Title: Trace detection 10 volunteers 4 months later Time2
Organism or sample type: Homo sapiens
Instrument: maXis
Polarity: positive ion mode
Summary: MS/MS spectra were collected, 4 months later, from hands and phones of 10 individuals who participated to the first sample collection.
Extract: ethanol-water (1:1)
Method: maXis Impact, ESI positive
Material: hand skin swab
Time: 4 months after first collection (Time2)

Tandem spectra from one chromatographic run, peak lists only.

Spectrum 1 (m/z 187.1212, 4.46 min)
strong (>30%): 85.0621 102.0201 129.9747 187.1205
medium (5-30%): 119.9771 126.9781 127.0746 128.0997 135.0574 145.9303 163.1153 164.1157 169.1225 173.0114

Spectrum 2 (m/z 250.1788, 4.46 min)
strong (>30%): 250.1752
medium (5-30%): 99.0806 131.9759 149.0580 195.0541 196.0671 204.9266 207.0517 210.9532 226.9321 227.1001 233.1198 234.1206 246.9287

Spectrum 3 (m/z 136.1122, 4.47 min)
strong (>30%): 136.1104
medium (5-30%): 121.0915

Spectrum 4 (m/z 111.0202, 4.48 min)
strong (>30%): 79.0029 79.0153 87.0078 88.0001 91.0070 97.0271 98.9598 99.0112 100.0123 101.0095
medium (5-30%): 96.8742

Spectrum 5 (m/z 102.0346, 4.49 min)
strong (>30%): 79.0177 88.0239 97.0280
medium (5-30%): 78.9481 84.9630 89.9657 90.0167 91.0266 93.0249 100.0359 102.0322

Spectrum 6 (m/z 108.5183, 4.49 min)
strong (>30%): 89.0112 91.0165

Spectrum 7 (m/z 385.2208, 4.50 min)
strong (>30%): 99.0410 195.0931 342.2404 346.1284 385.2172
medium (5-30%): 105.0700 175.0726 285.2309 293.2151 315.1062 349.1972 350.1872 354.1273 357.1411

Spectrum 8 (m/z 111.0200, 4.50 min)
strong (>30%): 88.0021 88.0225 91.0222 97.0276 98.0059 99.1143 100.0112 100.0278 109.0172

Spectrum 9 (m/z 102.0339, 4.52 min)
strong (>30%): 79.0177 88.0233
medium (5-30%): 78.9340 89.0263 91.0299 97.0261 97.0977 100.0332
weak (<5%): 81.9505 88.0599

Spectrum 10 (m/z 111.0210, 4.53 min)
strong (>30%): 79.0012 79.0206 88.0235 90.0149 91.0269 97.0092 97.0330 97.9960 99.9462 100.0263 106.0311 109.0206
medium (5-30%): 108.9237 108.9590

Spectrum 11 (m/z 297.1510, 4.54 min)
strong (>30%): 97.1036 107.0494 133.0597 137.0982 189.1267 239.2420 249.9560 261.1833 293.1163 295.2360
medium (5-30%): 221.0763 232.9316 257.2449 274.9064

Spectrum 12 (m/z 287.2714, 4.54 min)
strong (>30%): 116.1004 123.1214 179.0661 191.1327 226.2207 227.2172 228.0880 251.2004 256.1325 264.0893 265.0929 271.2248
medium (5-30%): 132.1018 245.1651

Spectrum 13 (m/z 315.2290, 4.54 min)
strong (>30%): 86.0965 87.0971 132.1019 149.0663 156.1413 184.1331 189.1234 257.0732 271.0754 273.1178 274.1086 302.6724
medium (5-30%): 275.1099 278.2429

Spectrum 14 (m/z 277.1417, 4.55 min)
strong (>30%): 123.1193 194.0910 277.1429
medium (5-30%): 113.0563 174.9727 187.0470 200.2361 201.0507 211.9867 229.9978 232.0882 232.1215 256.1270 275.1575

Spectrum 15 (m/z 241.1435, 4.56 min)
strong (>30%): 105.0375 158.9951 171.0018 180.0883 186.0358 189.0977 195.0460 198.1014 201.1157 207.0663 207.1051 219.1013 219.1216 241.1404

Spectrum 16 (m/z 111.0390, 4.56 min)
strong (>30%): 82.0263 88.0038 88.0226 91.0299 97.0271 98.0060 100.0160 100.0299 102.0323
medium (5-30%): 79.0154 91.1040 97.0900

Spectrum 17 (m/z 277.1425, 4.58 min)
strong (>30%): 277.1418
medium (5-30%): 107.0892 119.0874 125.0302 143.1074 170.9654 209.0442 209.0759 219.0629 230.0058 232.0821 237.0872 259.1740 261.2060

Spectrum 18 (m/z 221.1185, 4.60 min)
strong (>30%): 90.9760 109.1066 125.0947 159.0061 170.9991 175.0752 179.1168 186.0412 189.0954 195.0070 198.1037 207.1051 211.1095 221.1148

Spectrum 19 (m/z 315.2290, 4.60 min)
strong (>30%): 116.0104 132.1034 135.1131 141.1262 149.0556 149.0727 184.1331 187.0768 201.0591 202.1074 211.0430 255.1493 261.2220 296.2540

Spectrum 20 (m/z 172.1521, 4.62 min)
strong (>30%): 128.1051 172.1508
medium (5-30%): 109.1025 122.0902 130.0086 132.0081 143.1145 143.1311 150.0157 155.1078 156.1370 158.1365 168.1301 170.1518

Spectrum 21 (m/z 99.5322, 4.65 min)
strong (>30%): 79.0173 88.0038 88.0237 97.0309 98.0079

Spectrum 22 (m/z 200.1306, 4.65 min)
strong (>30%): 85.0990 117.9542 129.0545 175.9824 176.9697 177.0083 177.0851 185.0707 189.1652 198.0959 200.1317
medium (5-30%): 96.9606 127.1129 158.9635

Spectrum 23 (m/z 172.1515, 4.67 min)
strong (>30%): 150.0127 159.0713 172.1488
medium (5-30%): 80.9949 88.0151 97.0997 128.1099 129.9808 132.0071 134.0625 137.0959 152.9638 156.1431 168.0838

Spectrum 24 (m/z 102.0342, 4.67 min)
strong (>30%): 79.0180 88.0243 91.0298 97.0275
medium (5-30%): 82.0190 82.1074 83.1186 89.0225 96.0241 97.0036 97.0526 97.9901 100.0119 100.0303

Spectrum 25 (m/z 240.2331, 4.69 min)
strong (>30%): 240.2314
medium (5-30%): 126.0515 143.0050 145.1022 158.0089 177.9176 183.0510 183.1838 198.0761 198.1042 201.0789 207.1092 230.1275 235.0689

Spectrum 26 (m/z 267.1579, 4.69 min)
strong (>30%): 267.1587
medium (5-30%): 136.9468 151.0792 157.0547 176.0140 207.1436 221.1267 224.9729 235.8935 243.0942 243.9234 249.1450 250.1544 251.2161

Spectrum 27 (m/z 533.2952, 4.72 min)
strong (>30%): 533.2938
medium (5-30%): 150.0634 201.0103 260.1682 279.1633 365.1405 366.1680 409.1009 447.2715 455.3086 456.3412 472.2763 489.5369 531.2485

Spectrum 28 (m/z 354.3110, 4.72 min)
strong (>30%): 109.0610 119.0852 180.9220 182.1555 249.0917 282.2796 283.2951 284.1399 304.2290 314.1252 320.2517 337.1897 351.1864 354.3141

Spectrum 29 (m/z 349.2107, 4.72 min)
strong (>30%): 91.0369 120.0803 123.0619 127.0501 145.0567 156.0686 167.0817 177.1036 221.1416 285.1338 303.1712 322.9374 341.6703 347.2272

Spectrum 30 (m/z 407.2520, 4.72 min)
strong (>30%): 139.0464 240.2294 321.2087 334.1123 405.2751 407.2576
medium (5-30%): 121.0391 145.1023 205.0865 237.1087 241.1433 251.0903 291.1538 305.2053

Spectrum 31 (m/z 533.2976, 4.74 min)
strong (>30%): 533.2908
medium (5-30%): 93.0672 147.1157 163.0671 175.1489 231.1369 301.0815 334.1993 359.2052 421.2290 455.0109 495.1845 531.2198 531.3500

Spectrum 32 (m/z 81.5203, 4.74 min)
strong (>30%): 79.0188 79.5185

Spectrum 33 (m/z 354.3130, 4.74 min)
strong (>30%): 109.1045 177.0928 184.0647 266.1373 271.1739 304.1871 307.1586 322.2722 328.9699 334.1848 337.2003 338.2610 352.7280 354.3112

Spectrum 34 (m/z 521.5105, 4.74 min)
strong (>30%): 102.0684 172.0495 175.0515 201.1155 207.0547 250.1480 302.1530 377.9695 395.4810 403.2001 405.0449 427.0779 519.2318 519.2970

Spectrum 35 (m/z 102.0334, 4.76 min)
strong (>30%): 79.0180 88.0239 97.0278
medium (5-30%): 83.0986 84.0355 84.9594 91.0298 93.1056 100.0327 102.0302

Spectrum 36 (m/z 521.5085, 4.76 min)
strong (>30%): 124.0839 193.1234 201.1719 230.1485 233.0713 292.2037 435.1107 459.2873 486.7529 488.2073 508.0212 513.2740 518.7851 519.3298

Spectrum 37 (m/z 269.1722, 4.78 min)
strong (>30%): 95.0844 102.0605 137.1332 205.0522 219.1218 223.1371 242.9639 245.1185 249.1109 250.0978 250.1293 267.1124 269.1742
medium (5-30%): 192.9144

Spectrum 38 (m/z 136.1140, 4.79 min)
strong (>30%): 136.1118
medium (5-30%): 118.9636 134.0971
weak (<5%): 115.9975

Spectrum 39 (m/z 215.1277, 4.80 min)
strong (>30%): 105.0548
medium (5-30%): 106.9821 115.0734 123.0641 123.0862 149.9440 151.0744 153.0377 174.9753 194.1133 196.0786 212.0882
weak (<5%): 105.1416 170.0792

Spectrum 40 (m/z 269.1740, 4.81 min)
strong (>30%): 99.0451 115.0948 165.0096 181.1202 209.0759 213.1416 224.1380 227.0434 228.1063 233.9140 245.0531 257.0573 259.9660 269.1732

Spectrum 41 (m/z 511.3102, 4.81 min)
strong (>30%): 85.0301 145.0502 167.1049 187.1069 217.1408 264.2028 285.3556 301.1336 313.2087 325.1132 372.2982 378.2045 472.8301 509.2903

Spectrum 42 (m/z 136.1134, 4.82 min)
strong (>30%): 136.1117
medium (5-30%): 118.9549 134.0188

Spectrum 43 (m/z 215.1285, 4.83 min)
strong (>30%): 97.0664 105.0548
medium (5-30%): 88.9494 101.0057 157.0797 174.0709 205.1549

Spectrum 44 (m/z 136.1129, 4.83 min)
strong (>30%): 136.1121
medium (5-30%): 109.1004

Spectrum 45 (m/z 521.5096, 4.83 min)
strong (>30%): 111.0717 123.0840 203.1048 204.1271 227.1329 245.9387 322.2047 347.8452 450.2438 456.2179 498.4937 499.4947 506.9279 519.3251

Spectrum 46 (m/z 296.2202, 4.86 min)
strong (>30%): 85.1026 109.1025 135.0853 147.0868 155.0260 158.9685 179.0423 232.9287 248.1658 257.2491 266.0628 275.1323 279.1997 296.2216

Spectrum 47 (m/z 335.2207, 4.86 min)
strong (>30%): 277.1517 335.2209
medium (5-30%): 101.9479 163.9630 165.0862 173.1294 181.0478 205.0949 214.1363 221.1060 231.0614 232.8528 275.0320 317.2064

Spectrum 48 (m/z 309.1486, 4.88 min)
strong (>30%): 107.0526 134.0694 137.0656 153.0154 154.0561 165.0707 167.0249 179.0821 202.0904 225.0593 297.9402 298.6827 307.1516 309.1498

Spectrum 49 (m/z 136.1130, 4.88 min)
strong (>30%): 136.1112
medium (5-30%): 94.9427 111.9921 121.0850 127.0432

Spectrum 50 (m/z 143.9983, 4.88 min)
strong (>30%): 121.9675 122.0193 125.9913 126.1051
medium (5-30%): 81.0306 84.9616 101.9559 103.9589 106.9902 107.0850 116.9812 117.9843 129.0611 131.9655

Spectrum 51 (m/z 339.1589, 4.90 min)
strong (>30%): 128.0998 130.0738 213.0862 225.1131 279.1896 289.1602 297.0855 299.1163 304.9929 319.2105 337.1077 337.1638 337.1894 339.1584

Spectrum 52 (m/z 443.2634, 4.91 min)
strong (>30%): 104.0728 123.0861 231.9819 299.1645 333.0107 335.2188 337.2003 371.2358 379.1607 427.3289 433.2572 441.1638 441.2375 443.2618

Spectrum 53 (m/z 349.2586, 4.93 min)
strong (>30%): 91.0377 97.0272 145.0515 146.0627 163.0630 188.0990 233.1474 239.8623 243.1190 288.8354 325.9197 331.1937 333.0108 347.2225

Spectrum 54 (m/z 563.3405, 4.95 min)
strong (>30%): 563.3382
medium (5-30%): 161.0505 180.1118 188.0964 289.9359 293.0994 302.8974 349.2012 396.0515 509.9929 527.3427 531.2484 561.2561 561.3323

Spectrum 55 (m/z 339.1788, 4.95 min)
strong (>30%): 109.0630 159.0689 167.1048 167.8517 187.0742 241.1309 286.1192 295.2123 297.1090 298.1089 299.1062 321.1302 337.0033 337.1042

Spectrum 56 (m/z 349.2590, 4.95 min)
strong (>30%): 82.0263 91.0565 121.1004 127.0403 145.0555 157.0996 161.0656 163.0542 184.1054 216.9384 319.1744 328.1476 333.1416 347.2166

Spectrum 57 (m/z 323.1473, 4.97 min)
strong (>30%): 323.1457
medium (5-30%): 140.1420 145.0521 189.1130 194.9375 246.9477 251.1342 259.1385 263.2039 271.1149 285.1772 303.9511 308.1465 321.0979

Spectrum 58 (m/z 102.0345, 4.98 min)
strong (>30%): 79.0178 88.0219 90.0187 97.0296
medium (5-30%): 79.0401 85.8902 90.0319 91.9855 92.1249 100.0338

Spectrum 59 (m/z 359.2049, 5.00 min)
strong (>30%): 171.1391 217.0732 244.1130 281.1217 359.2047
medium (5-30%): 89.0620 111.1177 132.0744 133.0895 172.1420 226.2253 250.0851 255.2511 273.0354

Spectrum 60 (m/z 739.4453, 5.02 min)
strong (>30%): 739.4413
medium (5-30%): 200.8898 216.9353 283.1943 294.0950 296.1463 321.2405 451.0883 597.3408 619.2961 669.2780
weak (<5%): 112.0869 458.0939 736.4390

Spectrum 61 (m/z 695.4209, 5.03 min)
strong (>30%): 695.4196
medium (5-30%): 93.0731 241.1245 271.2001 326.9083 337.0943 351.1673 359.1901 407.2347 433.1950 451.3250 491.2905 509.2287 558.3182

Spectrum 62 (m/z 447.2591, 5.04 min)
strong (>30%): 447.2573
medium (5-30%): 89.0563 141.1640 166.0849 171.1398 227.1310 247.2416 254.1551 318.1730 325.1187 349.1860 418.8224 430.2465 445.2513

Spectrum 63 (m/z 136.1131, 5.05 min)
strong (>30%): 136.1128
medium (5-30%): 77.1040 117.9601

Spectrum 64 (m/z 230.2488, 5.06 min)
strong (>30%): 230.2482
medium (5-30%): 132.0424 161.0580 187.1259 212.2360 213.2548 221.1889
weak (<5%): 129.1268 142.9645 158.0764 188.9708 206.0052 214.1101 218.1390

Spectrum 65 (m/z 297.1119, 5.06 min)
strong (>30%): 142.9410 297.1119
medium (5-30%): 135.1316 142.9622 151.1160 160.0544 203.1415 207.1637 231.9577 233.2234 247.0823 257.2359 261.1417 274.1481

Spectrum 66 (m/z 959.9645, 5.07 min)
strong (>30%): 269.1720 332.1289 559.3348 565.9438 639.2508 658.2290 716.1632 730.4703 851.1939 873.7425 916.5941 956.5159 957.9825 959.9647

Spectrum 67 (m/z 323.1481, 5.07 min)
strong (>30%): 151.0475 323.1471
medium (5-30%): 97.0311 99.1164 127.9287 163.0621 167.1382 173.1216 183.1372 203.1075 255.9002 276.8403 283.1543 303.1676

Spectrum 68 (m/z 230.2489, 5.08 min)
strong (>30%): 230.2493
medium (5-30%): 80.9501 136.0841 160.0040 181.1549 189.1295 194.9431 197.0886 201.9830 205.1434 205.9766 209.0643 209.1305 212.2388

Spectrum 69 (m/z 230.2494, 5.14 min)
strong (>30%): 105.0312 230.2469
medium (5-30%): 107.8690 123.1125 190.1324 193.1188 196.1341 203.9875 206.9802

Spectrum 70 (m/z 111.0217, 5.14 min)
strong (>30%): 79.0188 88.0001 88.0263 97.0055 97.0301 100.0124 100.0340
medium (5-30%): 95.8992 99.0152

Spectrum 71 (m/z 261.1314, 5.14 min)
strong (>30%): 261.1296
medium (5-30%): 161.0806 163.1534 173.0873 177.0610 178.1617 203.1385 207.1119 216.9616 221.1236 228.1029 233.1806 242.1732 243.1033

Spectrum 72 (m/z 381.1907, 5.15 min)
strong (>30%): 381.1879
medium (5-30%): 87.0451 111.0737 224.0842 297.1097 309.1690 330.2683 379.1956
weak (<5%): 147.1182 171.0043 207.1035 309.0732 311.0812 315.1417

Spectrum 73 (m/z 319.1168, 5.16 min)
strong (>30%): 319.1194
medium (5-30%): 95.0844 111.1135 158.9634 169.1589 181.0826 185.0777 214.9204 225.1221 277.1682 296.1122 306.1620 308.1222 313.9275

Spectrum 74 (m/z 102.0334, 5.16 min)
strong (>30%): 79.0183 88.0234 97.0274
medium (5-30%): 84.9613 87.8994 87.9330 87.9517 89.0177 91.0281 93.9409 97.0723 100.0308 102.0329
weak (<5%): 90.9273

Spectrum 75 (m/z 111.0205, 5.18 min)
strong (>30%): 79.0171 88.0021 88.0245 91.0277 97.0291 100.0119 100.0338 101.0076 111.0191
medium (5-30%): 84.0958 109.0172

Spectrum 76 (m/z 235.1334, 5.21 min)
strong (>30%): 158.9966 203.1109 212.1167 221.1191
medium (5-30%): 98.9751 136.9956 177.0068 194.1111 203.2065 212.1986 213.1325 216.1386 221.1640 230.1246

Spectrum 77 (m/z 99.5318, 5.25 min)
strong (>30%): 79.0208 82.0162 89.0000 96.0085 97.0271

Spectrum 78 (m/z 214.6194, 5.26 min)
strong (>30%): 107.0171 128.0210 143.1430 154.9715 159.0000 174.9647 177.0161 203.1109 211.1326 212.1125
medium (5-30%): 123.0795 129.9921 149.1043 169.0916

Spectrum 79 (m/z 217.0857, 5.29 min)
strong (>30%): 129.9830 137.1308 149.0653 167.0789 178.0529 183.0939 194.1075 195.1112 214.1129

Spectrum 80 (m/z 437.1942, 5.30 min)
strong (>30%): 357.2626 417.2685 435.2809
medium (5-30%): 121.0411 125.0591 177.0228 248.1814 341.1294 351.1673 366.1257 391.1512 412.1169 435.0900 435.2252

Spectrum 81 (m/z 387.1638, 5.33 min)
strong (>30%): 136.9217 154.9336 172.9437 173.0560 183.1075 190.9492 210.8887 228.1301 305.1093 323.1150 341.1374 342.1254 343.1284 364.1542

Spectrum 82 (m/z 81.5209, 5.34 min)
strong (>30%): 79.0162 79.5203

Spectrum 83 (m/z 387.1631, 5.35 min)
strong (>30%): 136.9191 154.9328 172.9448 305.1089 323.1233 341.1299 342.1293 359.1412 364.1385 382.1501
medium (5-30%): 139.1143 149.1407 323.1626 344.8781

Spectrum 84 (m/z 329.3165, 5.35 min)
strong (>30%): 268.2647 269.2676 329.3205
medium (5-30%): 97.1017 200.0417 203.0394 238.1731 259.1386 269.1361 272.1712 294.2829 307.1797 312.2864 322.1509

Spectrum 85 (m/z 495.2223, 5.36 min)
strong (>30%): 495.2202
medium (5-30%): 89.0733 227.1213 231.1431 251.1564 279.2064 291.0348 300.9228 303.0359 323.1089 364.0914 401.1971 485.7483 493.2562

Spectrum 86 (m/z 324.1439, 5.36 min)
strong (>30%): 133.0712 136.9216 155.0290 163.0595 172.9461 176.0818 220.0892 267.2099 269.1949 277.0934 277.1396 278.2162 281.1197 324.1424

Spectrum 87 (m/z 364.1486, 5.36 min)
strong (>30%): 97.0997 124.0884 136.9235 283.0505 305.1077 305.2399 319.1502 323.1232 339.1576 341.1371 342.1339 361.1694 362.2087 362.2469

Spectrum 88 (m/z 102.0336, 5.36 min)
strong (>30%): 79.0178 83.0025 88.0230 91.0242 97.0269 102.0323
medium (5-30%): 88.0955

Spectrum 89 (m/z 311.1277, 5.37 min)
strong (>30%): 311.1258
medium (5-30%): 142.9385 151.0548 186.1552 223.1229 268.2633
weak (<5%): 99.0767 99.1163 155.1463 213.0775 251.1910 253.1378 293.2135 298.1465

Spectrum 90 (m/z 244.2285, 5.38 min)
strong (>30%): 150.9741 198.1826 203.1444 214.1450 215.8814 226.2185
medium (5-30%): 129.0657 135.0830 158.1264 182.1097 203.2209 220.9639 221.1515 223.1348

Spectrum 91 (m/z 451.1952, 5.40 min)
strong (>30%): 451.1961
medium (5-30%): 124.0795 180.1437 213.0310 217.9190 238.8862 263.0619 267.1968 271.1444 285.1066 307.1447 383.1745 430.7546 449.2947
